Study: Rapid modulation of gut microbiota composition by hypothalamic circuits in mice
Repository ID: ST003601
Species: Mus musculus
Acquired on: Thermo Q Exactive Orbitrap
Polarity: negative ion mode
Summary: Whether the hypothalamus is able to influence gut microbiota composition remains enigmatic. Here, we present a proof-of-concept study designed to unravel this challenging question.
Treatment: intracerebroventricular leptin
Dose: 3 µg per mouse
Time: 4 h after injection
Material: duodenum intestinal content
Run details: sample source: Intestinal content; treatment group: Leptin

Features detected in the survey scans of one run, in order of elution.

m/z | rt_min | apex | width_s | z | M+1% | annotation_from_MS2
61.9883 | 0.62 | 7.4e6 | 20 | - | - |
91.0044 | 0.73 | 6.9e7 | 16 | 1 | 3 |
86.0001 | 0.73 | 1.2e6 | 10 | - | - |
265.1477 | 0.84 | 1.8e6 | 10 | - | - |
465.3054 | 0.89 | 4.6e7 | 10 | - | - |
327.2333 | 0.89 | 3.8e6 | 13 | - | - |
303.2331 | 0.89 | 1.5e6 | 10 | 1 | 20 |
467.2994 | 0.89 | 1.1e6 | 10 | - | - |
313.2387 | 0.95 | 2.5e6 | 10 | - | - |
399.2758 | 0.95 | 2.3e6 | 14 | 1 | 24 |
423.2756 | 0.95 | 1.7e6 | 13 | - | - |
295.2281 | 0.95 | 1.1e6 | 24 | - | - |
112.9871 | 1.01 | 1.4e7 | 14 | - | - |
453.2862 | 1.01 | 3.5e6 | 10 | - | - | cholic acid, C24H40O5 [M+HCOO]-
128.0367 | 1.01 | 2.6e6 | 14 | 1 | 6 |
451.2705 | 1.01 | 1.3e6 | 20 | - | - |
91.0044 | 1.06 | 8.3e7 | 30 | - | - |
498.2901 | 1.06 | 5.1e7 | 14 | 1 | 29 |
512.2690 | 1.06 | 2.4e7 | 10 | 1 | 27 | C26H42NO7S-
149.9957 | 1.12 | 1.2e7 | 23 | 1 | 5 |
235.0258 | 1.12 | 1.4e6 | 14 | - | - |
331.1224 | 1.12 | 1.0e6 | 10 | - | - |
182.9895 | 1.29 | 1.6e8 | 13 | 1 | 3 |
228.9945 | 1.29 | 8.9e7 | 13 | 1 | 5 |
61.9883 | 1.29 | 9.3e6 | 17 | - | - |
514.2840 | 1.29 | 4.9e6 | 13 | 1 | 28 |
132.9931 | 1.29 | 3.1e6 | 20 | - | - |
166.9948 | 1.29 | 1.3e6 | 13 | - | - |
125.9302 | 1.29 | 1.2e6 | 16 | - | - |
129.0571 | 1.34 | 8.7e7 | 10 | 1 | 7 |
117.0571 | 1.34 | 7.1e7 | 10 | - | - |
172.0990 | 1.34 | 4.2e7 | 10 | - | - |
103.0412 | 1.34 | 1.1e7 | 10 | 1 | 3 |
131.0726 | 1.34 | 7.0e6 | 13 | - | - |
124.9563 | 1.34 | 4.3e6 | 13 | - | - |
83.0255 | 1.34 | 3.8e6 | 10 | - | - |
187.0984 | 1.34 | 1.8e6 | 13 | - | - |
96.9610 | 1.34 | 1.6e6 | 10 | - | - |
287.0358 | 1.34 | 1.3e6 | 13 | - | - |
235.0649 | 1.34 | 1.2e6 | 20 | - | - |
145.0519 | 1.40 | 4.4e6 | 10 | - | - |
158.0834 | 1.40 | 3.9e6 | 13 | - | - |
375.2755 | 1.40 | 1.6e6 | 20 | - | - |
133.0155 | 1.40 | 9.5e5 | 13 | - | - |
222.0271 | 1.45 | 3.4e7 | 16 | - | - |
190.0553 | 1.45 | 2.1e7 | 10 | - | - |
465.3045 | 1.45 | 2.0e7 | 10 | - | - |
451.2702 | 1.45 | 2.3e6 | 13 | - | - | C25H39O7-
128.0367 | 1.45 | 1.6e6 | 62 | 1 | 6 |
195.0340 | 1.45 | 1.1e6 | 13 | - | - |
405.2650 | 1.45 | 9.7e5 | 10 | - | - |
112.9870 | 1.51 | 3.1e8 | 13 | 1 | 2 |
135.9722 | 1.51 | 4.9e7 | 10 | 1 | 2 |
68.9958 | 1.51 | 2.0e7 | 13 | - | - |
217.0657 | 1.51 | 9.9e6 | 13 | - | - | C8H13N2O3S-
135.0312 | 1.51 | 6.0e6 | 13 | - | - |
89.0225 | 1.51 | 3.7e6 | 19 | - | - |
89.0232 | 1.51 | 3.6e6 | 16 | - | - |
91.0293 | 1.51 | 3.6e6 | 20 | - | - |
453.2858 | 1.51 | 2.7e6 | 10 | 1 | 24 |
296.9814 | 1.51 | 2.7e6 | 13 | - | - |
230.9975 | 1.51 | 1.6e6 | 13 | - | - |
432.2215 | 1.51 | 1.4e6 | 16 | - | - |
385.2236 | 1.56 | 2.8e7 | 10 | 1 | 20 |
371.2080 | 1.56 | 2.3e7 | 10 | - | - |
130.0522 | 1.56 | 1.4e7 | 16 | 1 | 6 |
115.0413 | 1.56 | 1.8e6 | 13 | 1 | 8 |
147.0675 | 1.56 | 1.6e6 | 13 | - | - |
91.0294 | 1.56 | 1.6e6 | 20 | - | - |
372.1855 | 1.56 | 1.2e6 | 13 | - | - |
90.0287 | 1.61 | 5.3e6 | 20 | - | - |
131.0362 | 1.61 | 1.7e6 | 16 | - | - |
162.0242 | 1.61 | 1.4e6 | 13 | - | - |
337.0389 | 1.67 | 5.3e6 | 13 | 1 | 17 |
219.0151 | 1.67 | 2.1e6 | 13 | - | - |
260.0232 | 1.67 | 1.7e6 | 13 | - | - | C9H10NO6S-
263.0406 | 1.67 | 1.4e6 | 13 | - | - |
736.5204 | 1.67 | 1.2e6 | 10 | - | - |
401.2189 | 1.67 | 1.1e6 | 23 | - | - |
425.2771 | 1.67 | 1.1e6 | 10 | - | - |
160.0626 | 1.67 | 9.9e5 | 16 | - | - |
385.1871 | 1.67 | 9.9e5 | 10 | - | - |
321.0442 | 1.72 | 4.3e7 | 13 | 1 | 16 |
218.1039 | 1.72 | 3.3e7 | 13 | 1 | 9 |
163.0259 | 1.72 | 6.4e6 | 13 | - | - |
254.0801 | 1.72 | 4.0e6 | 13 | - | - |
281.0989 | 1.72 | 3.6e6 | 13 | - | - |
207.0516 | 1.72 | 3.3e6 | 13 | - | - |
333.0077 | 1.72 | 1.4e6 | 10 | - | - | C15H9O7S-
126.9372 | 1.78 | 1.0e6 | 56 | - | - |
259.1298 | 1.83 | 5.0e6 | 10 | - | - |
115.0051 | 1.83 | 5.0e6 | 13 | - | - |
117.0208 | 1.89 | 3.8e8 | 10 | 1 | 5 |
267.0276 | 1.89 | 4.9e6 | 10 | - | - |
201.0889 | 1.89 | 4.4e6 | 13 | - | - |
514.2840 | 1.89 | 2.9e6 | 30 | - | - |
462.2860 | 1.89 | 2.3e6 | 10 | 1 | 28 |
346.1697 | 1.89 | 2.1e6 | 13 | 1 | 16 |
269.0246 | 1.89 | 1.4e6 | 10 | - | - |
366.1020 | 1.89 | 1.4e6 | 13 | 1 | 24 |
274.0390 | 1.89 | 1.2e6 | 16 | - | - |
389.0914 | 1.89 | 1.1e6 | 13 | - | - |
413.1822 | 1.89 | 1.0e6 | 13 | - | - |
111.0214 | 1.94 | 8.4e6 | 13 | - | - |
482.2943 | 1.94 | 2.0e6 | 13 | 1 | 29 |
351.0910 | 1.94 | 1.4e6 | 10 | - | - | C17H19O6S-
151.0446 | 1.94 | 1.4e6 | 13 | - | - |
478.2632 | 1.94 | 1.3e6 | 13 | 1 | 30 |
264.0183 | 2.00 | 1.8e7 | 10 | - | - |
231.9925 | 2.00 | 1.3e6 | 10 | - | - |
241.0126 | 2.05 | 8.3e7 | 10 | 1 | 8 |
173.0102 | 2.05 | 7.1e7 | 10 | 1 | 6 |
219.0153 | 2.05 | 4.4e7 | 10 | 1 | 8 |
142.9998 | 2.05 | 3.5e7 | 10 | 1 | 6 |
205.0361 | 2.05 | 2.9e7 | 10 | 1 | 8 | C7H9O7-
251.0410 | 2.05 | 2.3e7 | 10 | 1 | 9 |
379.0522 | 2.05 | 1.3e7 | 10 | - | - |
112.9893 | 2.05 | 7.3e6 | 10 | 1 | 3 |
99.0098 | 2.05 | 6.9e6 | 20 | 1 | 4 |
129.0207 | 2.05 | 6.2e6 | 10 | - | - |
145.0155 | 2.05 | 5.3e6 | 10 | - | - |
208.9865 | 2.05 | 5.0e6 | 10 | 1 | 7 |
323.0622 | 2.05 | 4.5e6 | 13 | 1 | 12 |
111.0101 | 2.05 | 2.9e6 | 13 | - | - |
75.0090 | 2.05 | 2.4e6 | 20 | 1 | 3 |
85.0300 | 2.05 | 1.5e6 | 10 | - | - |
91.0044 | 2.11 | 7.2e7 | 26 | - | - |
295.0673 | 2.11 | 1.7e7 | 13 | 1 | 11 |
268.0309 | 2.11 | 1.2e7 | 13 | 1 | 8 |
263.0408 | 2.11 | 1.0e7 | 13 | - | - |
126.9543 | 2.11 | 3.5e6 | 10 | - | - |
116.0367 | 2.11 | 3.2e6 | 13 | - | - |
319.0285 | 2.11 | 2.4e6 | 13 | - | - |
281.0514 | 2.11 | 2.3e6 | 10 | - | - | C9H13O10-
236.0052 | 2.11 | 2.0e6 | 13 | - | - |
249.0253 | 2.11 | 1.7e6 | 13 | - | - |
332.9789 | 2.11 | 1.1e6 | 13 | - | - |
161.0468 | 2.16 | 2.9e6 | 10 | - | - | C6H9O5-
289.0864 | 2.16 | 1.0e6 | 10 | - | - |
91.0045 | 2.22 | 6.7e7 | 13 | - | - |
865.5059 | 2.22 | 1.1e6 | 16 | 1 | 57 |
376.1439 | 2.27 | 1.0e6 | 16 | 1 | 19 |
209.0132 | 2.33 | 2.5e6 | 13 | - | - |
319.1401 | 2.33 | 2.4e6 | 13 | - | - |
71.0139 | 2.33 | 1.6e6 | 10 | 1 | 11 |
115.0050 | 2.38 | 7.4e7 | 16 | 1 | 4 |
179.0394 | 2.38 | 4.1e7 | 13 | 1 | 6 |
231.0150 | 2.38 | 1.9e7 | 10 | 1 | 9 |
160.0626 | 2.38 | 1.2e7 | 13 | 1 | 5 |
295.0493 | 2.38 | 3.4e6 | 10 | - | - | C10H15O8S-
161.0103 | 2.38 | 2.8e6 | 13 | 1 | 6 |
429.2132 | 2.38 | 2.3e6 | 16 | 1 | 22 |
817.5044 | 2.38 | 1.9e6 | 13 | 1 | 49 |
388.1802 | 2.38 | 1.3e6 | 13 | 1 | 20 |
387.2026 | 2.38 | 1.0e6 | 13 | 1 | 19 |
431.2292 | 2.43 | 1.1e6 | 26 | 1 | 26 |
196.9770 | 2.49 | 5.7e7 | 16 | 1 | 4 |
87.0094 | 2.49 | 1.4e7 | 13 | 1 | 6 |
343.1628 | 2.54 | 3.3e6 | 13 | 1 | 12 |
406.1584 | 2.54 | 1.3e6 | 13 | - | - |
510.2530 | 2.60 | 1.1e7 | 13 | 1 | 30 |
61.9883 | 2.60 | 8.7e6 | 13 | - | - |
392.1389 | 2.60 | 6.8e6 | 16 | 1 | 18 |
415.1977 | 2.60 | 4.2e6 | 16 | 1 | 18 |
126.9373 | 2.60 | 4.1e6 | 13 | - | - |
494.2581 | 2.60 | 3.7e6 | 16 | 1 | 29 |
128.9344 | 2.60 | 2.7e6 | 10 | - | - |
80.9753 | 2.60 | 2.6e6 | 13 | - | - |
154.9999 | 2.60 | 2.6e6 | 13 | 1 | 5 |
262.0026 | 2.60 | 2.3e6 | 13 | - | - |
165.0238 | 2.60 | 2.0e6 | 10 | - | - |
554.3169 | 2.60 | 1.7e6 | 13 | 1 | 25 |
319.0972 | 2.60 | 1.7e6 | 10 | - | - |
217.0182 | 2.60 | 1.7e6 | 10 | - | - |
145.0519 | 2.60 | 1.6e6 | 13 | - | - |
86.0001 | 2.60 | 1.3e6 | 69 | - | - |
226.9970 | 2.60 | 1.2e6 | 13 | 1 | 7 |
82.9724 | 2.60 | 1.1e6 | 13 | - | - |
128.0190 | 2.60 | 1.1e6 | 13 | - | - |
133.0156 | 2.60 | 1.0e6 | 13 | - | - |
769.5061 | 2.60 | 1.0e6 | 16 | 1 | 50 |
496.2742 | 2.65 | 4.4e7 | 23 | 1 | 27 |
273.0074 | 2.65 | 5.6e6 | 19 | 1 | 10 |
187.0734 | 2.65 | 4.2e6 | 13 | - | - |
364.1802 | 2.65 | 3.6e6 | 19 | 1 | 16 |
515.2682 | 2.65 | 1.3e6 | 10 | 1 | 25 |
242.9971 | 2.65 | 1.2e6 | 13 | - | - |
223.0499 | 2.65 | 1.1e6 | 10 | - | - |
393.0653 | 2.65 | 1.1e6 | 13 | 1 | 23 |
128.0366 | 2.76 | 2.6e7 | 13 | 1 | 4 |
464.3019 | 2.76 | 4.5e6 | 13 | 1 | 28 | glycocholic acid, C26H43NO6 [M-H]-
182.0467 | 2.81 | 6.9e6 | 19 | 1 | 8 |
91.0044 | 2.87 | 7.1e7 | 19 | - | - |
161.0482 | 2.87 | 1.1e7 | 16 | 1 | 2 |
206.0499 | 2.87 | 7.1e6 | 16 | 1 | 7 |
321.0949 | 2.87 | 4.6e6 | 13 | 1 | 12 |
344.0399 | 2.87 | 4.5e6 | 16 | 1 | 8 |
175.0256 | 2.87 | 1.6e6 | 13 | - | - |
160.0380 | 2.87 | 1.1e6 | 13 | - | - |
160.0395 | 2.87 | 1.1e6 | 13 | - | - |
164.0520 | 2.92 | 8.6e6 | 13 | 1 | 3 |
481.2077 | 2.92 | 2.9e6 | 13 | 1 | 25 |
119.0363 | 2.92 | 2.4e6 | 16 | 1 | 6 |
328.1879 | 2.92 | 2.1e6 | 16 | 1 | 15 |
89.0251 | 2.97 | 1.3e7 | 16 | - | - |
87.0094 | 2.97 | 1.6e6 | 29 | - | - |
278.1066 | 2.97 | 9.5e5 | 19 | 1 | 11 |
231.0990 | 3.03 | 1.4e6 | 16 | - | - |
91.0044 | 3.08 | 7.5e7 | 29 | - | - |
126.9063 | 3.25 | 4.7e7 | 13 | - | - |
110.9771 | 3.25 | 4.6e7 | 19 | 1 | 1 |
172.9114 | 3.25 | 1.3e6 | 13 | - | - |
61.9881 | 3.25 | 1.2e6 | 26 | - | - |
512.2694 | 3.30 | 3.3e8 | 13 | 1 | 30 | C26H42NO7S-
196.9769 | 3.30 | 3.7e7 | 13 | 1 | 3 |
165.0237 | 3.30 | 2.5e6 | 13 | - | - |
128.0705 | 3.30 | 1.3e6 | 13 | - | - |
498.2898 | 3.35 | 8.4e7 | 13 | 1 | 29 |
496.2737 | 3.35 | 1.7e7 | 13 | 1 | 29 |
510.2528 | 3.35 | 4.5e6 | 13 | 1 | 26 |
545.2778 | 3.35 | 2.2e6 | 13 | 1 | 34 |
320.1175 | 3.35 | 1.8e6 | 13 | - | - |
333.0076 | 3.35 | 1.7e6 | 10 | - | - |
154.9997 | 3.35 | 1.4e6 | 16 | - | - |
531.2986 | 3.35 | 1.2e6 | 13 | 1 | 22 |
528.2621 | 3.35 | 1.0e6 | 13 | - | - |
527.2672 | 3.35 | 1.0e6 | 13 | - | - |
378.1595 | 3.35 | 9.6e5 | 13 | - | - |
132.8691 | 3.35 | 9.6e5 | 19 | - | - |
61.9883 | 3.41 | 7.9e6 | 16 | - | - |
189.0413 | 3.41 | 2.9e6 | 13 | 1 | 7 |
498.2526 | 3.41 | 1.9e6 | 13 | - | - |
119.0362 | 3.41 | 1.9e6 | 26 | - | - |
199.0731 | 3.41 | 1.8e6 | 13 | - | - |
365.0704 | 3.41 | 1.6e6 | 19 | 1 | 19 |
247.0031 | 3.41 | 1.6e6 | 13 | - | - |
375.1665 | 3.41 | 1.3e6 | 13 | 1 | 18 |
128.0366 | 3.46 | 1.9e6 | 26 | - | - |
188.0573 | 3.51 | 1.8e7 | 13 | 1 | 7 |
185.0230 | 3.51 | 2.7e6 | 16 | 1 | 5 |
86.0001 | 3.51 | 1.3e6 | 45 | - | - |
91.0044 | 3.57 | 7.4e7 | 26 | 1 | 2 |
146.0471 | 3.57 | 1.5e7 | 16 | 1 | 6 |
195.0517 | 3.57 | 4.2e6 | 23 | 1 | 6 |
149.0466 | 3.57 | 1.4e6 | 26 | - | - |
351.0693 | 3.62 | 1.9e6 | 16 | 1 | 13 |
128.0366 | 3.62 | 1.7e6 | 23 | - | - |
146.0293 | 3.68 | 4.7e6 | 20 | - | - |
89.0251 | 3.73 | 1.0e7 | 23 | - | - |
132.8691 | 3.73 | 1.4e6 | 29 | - | - |
61.9883 | 3.79 | 8.0e6 | 19 | - | - |
147.0309 | 3.79 | 1.5e6 | 16 | 1 | 6 |
212.0418 | 3.79 | 1.2e6 | 16 | 1 | 8 |
61.9883 | 4.05 | 1.5e6 | 42 | - | - |
128.0366 | 4.05 | 1.4e6 | 26 | - | - |
498.2902 | 4.16 | 9.5e7 | 42 | 1 | 29 |
512.2691 | 4.38 | 4.7e7 | 19 | 1 | 29 | C26H42NO7S-
312.0950 | 4.38 | 9.5e5 | 19 | 1 | 14 |
212.0029 | 4.43 | 1.4e6 | 13 | - | - |
496.2736 | 4.49 | 4.5e6 | 19 | 1 | 27 |
515.2669 | 4.49 | 1.4e6 | 13 | 1 | 29 |
254.9818 | 4.54 | 8.1e6 | 23 | 1 | 7 |
494.2579 | 4.54 | 1.5e6 | 13 | 1 | 33 |
135.0326 | 4.60 | 8.1e7 | 13 | 1 | 6 |
181.0377 | 4.60 | 2.1e6 | 13 | 1 | 6 |
174.0417 | 4.60 | 1.2e6 | 16 | 1 | 7 |
136.0295 | 4.60 | 1.1e6 | 13 | - | - |
279.9954 | 4.60 | 1.0e6 | 16 | 1 | 11 |
745.5037 | 4.65 | 1.1e6 | 19 | 1 | 41 |
89.0251 | 4.70 | 7.8e6 | 36 | - | - |
747.5193 | 4.70 | 2.6e6 | 19 | 1 | 45 | PG 34:1, C40H77O10P [M-H]-
146.0293 | 4.70 | 2.2e6 | 52 | - | - |
149.0466 | 4.70 | 2.1e6 | 36 | 1 | 5 |
212.0419 | 4.70 | 1.2e6 | 26 | - | - |
160.0448 | 4.70 | 1.1e6 | 52 | - | - |
185.0231 | 4.76 | 5.5e6 | 26 | 1 | 5 |
126.9372 | 4.76 | 1.4e6 | 42 | 1 | 3 |
68.9958 | 4.76 | 1.1e6 | 39 | - | - |
91.0044 | 4.81 | 7.9e7 | 33 | - | - |
187.0733 | 4.81 | 6.4e6 | 16 | 1 | 8 |
154.9998 | 4.81 | 1.6e6 | 29 | 1 | 8 |
117.0207 | 4.81 | 1.4e6 | 20 | - | - |
86.0001 | 4.81 | 1.4e6 | 16 | - | - |
105.0205 | 4.87 | 6.4e6 | 36 | 1 | 4 |
128.0367 | 4.87 | 1.5e6 | 20 | - | - |
147.0310 | 4.87 | 1.4e6 | 29 | 1 | 8 |
132.8691 | 4.87 | 1.3e6 | 16 | - | - |
173.0101 | 4.92 | 6.4e6 | 56 | 1 | 7 |
195.0518 | 4.92 | 4.4e6 | 49 | 1 | 7 |
61.9883 | 4.92 | 4.3e6 | 33 | - | - |
226.9970 | 4.92 | 3.2e6 | 23 | 1 | 8 |
404.1928 | 4.92 | 2.1e6 | 16 | 1 | 24 |
132.8692 | 4.92 | 1.2e6 | 20 | - | - |
421.1367 | 4.98 | 1.6e6 | 13 | 1 | 19 |
128.0366 | 4.98 | 1.5e6 | 65 | - | - |
86.0001 | 4.98 | 1.2e6 | 46 | - | - |
91.0044 | 5.03 | 7.9e7 | 39 | - | - |
289.0678 | 5.09 | 1.9e7 | 16 | 1 | 9 |
243.0624 | 5.09 | 1.2e7 | 16 | 1 | 9 |
279.0389 | 5.09 | 1.1e7 | 16 | 1 | 9 |
306.0579 | 5.09 | 6.8e6 | 13 | 1 | 9 |
349.0892 | 5.09 | 1.1e6 | 13 | 1 | 14 |
151.0273 | 5.14 | 8.6e7 | 16 | 1 | 6 |
395.0960 | 5.14 | 3.0e6 | 13 | 1 | 14 |
303.0596 | 5.14 | 1.9e6 | 13 | - | - |
758.3577 | 5.14 | 1.8e6 | 20 | 1 | 40 |
152.0243 | 5.14 | 1.2e6 | 16 | - | - |
214.0224 | 5.14 | 1.1e6 | 16 | 1 | 8 |
666.3186 | 5.20 | 2.2e6 | 16 | 1 | 37 |
115.0050 | 5.25 | 1.1e6 | 16 | - | - |
133.0155 | 5.30 | 4.0e7 | 26 | 1 | 4 |
173.0576 | 5.30 | 3.0e6 | 16 | 1 | 6 |
129.0206 | 5.41 | 1.0e6 | 46 | 1 | 6 |
145.0153 | 5.47 | 2.4e6 | 13 | 1 | 5 |
128.0366 | 5.47 | 1.4e6 | 65 | - | - |
61.9883 | 5.57 | 1.1e6 | 39 | - | - |
91.0043 | 5.79 | 8.5e7 | 52 | - | - |
514.2850 | 5.84 | 1.4e8 | 32 | 1 | 31 |
357.0798 | 5.95 | 1.1e6 | 10 | - | - |
500.2682 | 6.01 | 9.5e5 | 13 | - | - |
512.2694 | 6.12 | 1.4e8 | 17 | 1 | 30 | C26H42NO7S-
515.2686 | 6.12 | 1.2e6 | 13 | - | - |
510.2526 | 6.17 | 2.7e6 | 13 | 1 | 29 |
61.9883 | 6.17 | 1.3e6 | 36 | - | - |
203.0681 | 6.23 | 2.0e6 | 13 | 1 | 8 |
247.0936 | 6.23 | 1.3e6 | 10 | - | - |
209.0673 | 6.28 | 4.2e6 | 13 | - | - |
128.0366 | 6.39 | 1.3e6 | 27 | - | - |
528.2990 | 6.50 | 9.7e5 | 13 | 1 | 35 |
766.5420 | 6.67 | 1.7e6 | 13 | 1 | 48 |
742.5399 | 6.78 | 1.6e6 | 13 | 1 | 44 |
91.0044 | 6.84 | 1.2e8 | 82 | 1 | 2 |
128.0366 | 6.84 | 1.4e6 | 23 | - | - |
514.2849 | 7.00 | 4.7e8 | 19 | 1 | 30 |
128.5745 | 7.00 | 2.0e6 | 19 | - | - |
514.3162 | 7.05 | 3.5e6 | 13 | 1 | 42 |
512.2683 | 7.11 | 5.1e6 | 13 | 1 | 26 | C26H42NO7S-
61.9883 | 7.11 | 2.2e6 | 10 | - | - |
313.0235 | 7.11 | 1.4e6 | 13 | - | - |
237.0255 | 7.16 | 2.5e6 | 43 | 1 | 6 |
530.2786 | 7.16 | 2.0e6 | 16 | 1 | 25 |
180.9822 | 7.16 | 1.6e6 | 13 | - | - |
89.0251 | 7.22 | 7.3e6 | 36 | - | - |
145.0154 | 7.22 | 1.5e6 | 40 | 1 | 6 |
99.0097 | 7.22 | 1.3e6 | 43 | - | - |
166.0190 | 7.27 | 5.4e6 | 16 | - | - |
221.0308 | 7.27 | 1.7e6 | 13 | - | - |
288.6194 | 7.33 | 3.8e6 | 13 | 2 | 25 |
128.0366 | 7.33 | 2.1e6 | 26 | - | - |
151.0623 | 7.33 | 1.8e6 | 13 | - | - |
197.0674 | 7.33 | 1.7e6 | 13 | 1 | 6 |
199.9975 | 7.33 | 1.3e6 | 13 | 2 | 20 |
267.0734 | 7.38 | 9.0e7 | 13 | 1 | 11 |
270.9457 | 7.38 | 8.2e6 | 17 | 1 | 6 |
313.0789 | 7.38 | 3.2e6 | 13 | - | - | C11H13N4O7-
495.1186 | 7.38 | 3.1e6 | 17 | 1 | 22 |
80.9173 | 7.38 | 2.2e6 | 13 | - | - |
78.9192 | 7.38 | 2.1e6 | 17 | - | - |
135.0325 | 7.38 | 1.0e6 | 33 | - | - |
268.0703 | 7.38 | 9.7e5 | 13 | - | - |
139.0083 | 7.44 | 7.2e6 | 13 | 1 | 2 |
80.9656 | 7.44 | 3.0e6 | 10 | - | - |
348.0873 | 7.44 | 2.4e6 | 17 | 1 | 12 |
191.0205 | 7.44 | 1.4e6 | 33 | 1 | 9 |
129.0207 | 7.44 | 1.2e6 | 46 | - | - |
175.0257 | 7.49 | 9.3e6 | 13 | - | - |
112.9870 | 7.49 | 6.8e6 | 66 | - | - |
331.0342 | 7.49 | 6.2e6 | 10 | 1 | 10 |
173.0101 | 7.49 | 2.7e6 | 56 | 1 | 6 | C6H5O6-
503.1779 | 7.49 | 1.3e6 | 13 | 1 | 23 |
488.1008 | 7.49 | 1.3e6 | 10 | - | - |
315.0392 | 7.49 | 1.2e6 | 13 | - | - |
133.0156 | 7.55 | 2.5e7 | 59 | 1 | 4 |
226.9970 | 7.55 | 1.0e7 | 23 | 1 | 7 |
553.1010 | 7.55 | 6.0e6 | 13 | 1 | 28 |
61.9883 | 7.55 | 3.8e6 | 33 | - | - |
154.9998 | 7.55 | 1.0e6 | 39 | 1 | 7 |
126.9372 | 7.55 | 1.0e6 | 59 | - | - |
160.0449 | 7.55 | 1.0e6 | 62 | 1 | 9 |
325.1077 | 7.55 | 9.6e5 | 10 | - | - |
254.0155 | 7.60 | 9.8e6 | 23 | 1 | 6 |
530.2785 | 7.60 | 7.8e6 | 13 | 1 | 28 |
229.1561 | 7.60 | 2.9e6 | 13 | 1 | 11 |
464.3146 | 7.60 | 2.3e6 | 10 | - | - |
128.0367 | 7.60 | 2.2e6 | 26 | - | - |
524.2775 | 7.60 | 1.5e6 | 10 | - | - |
152.0035 | 7.60 | 1.3e6 | 10 | - | - |
124.9927 | 7.66 | 2.4e7 | 10 | - | - |
436.2835 | 7.66 | 4.8e6 | 10 | - | - | C21H43NO6P-
476.2779 | 7.71 | 4.3e6 | 13 | 1 | 26 | LPE 18:2, C23H44NO7P [M-H]-
301.0234 | 7.71 | 4.1e6 | 13 | - | - |
132.8691 | 7.71 | 1.3e6 | 36 | - | - |
61.9881 | 7.76 | 1.9e6 | 13 | - | - |
91.0014 | 7.76 | 1.0e6 | 49 | - | - |
175.0258 | 7.82 | 4.8e8 | 13 | 1 | 7 |
351.0574 | 7.82 | 5.2e7 | 13 | - | - | C12H15O12-
480.3092 | 7.82 | 1.5e7 | 13 | 1 | 24 |
238.0208 | 7.82 | 1.2e7 | 16 | 1 | 7 |
309.0463 | 7.82 | 7.5e6 | 13 | 1 | 11 |
115.0050 | 7.82 | 3.8e6 | 19 | 1 | 4 |
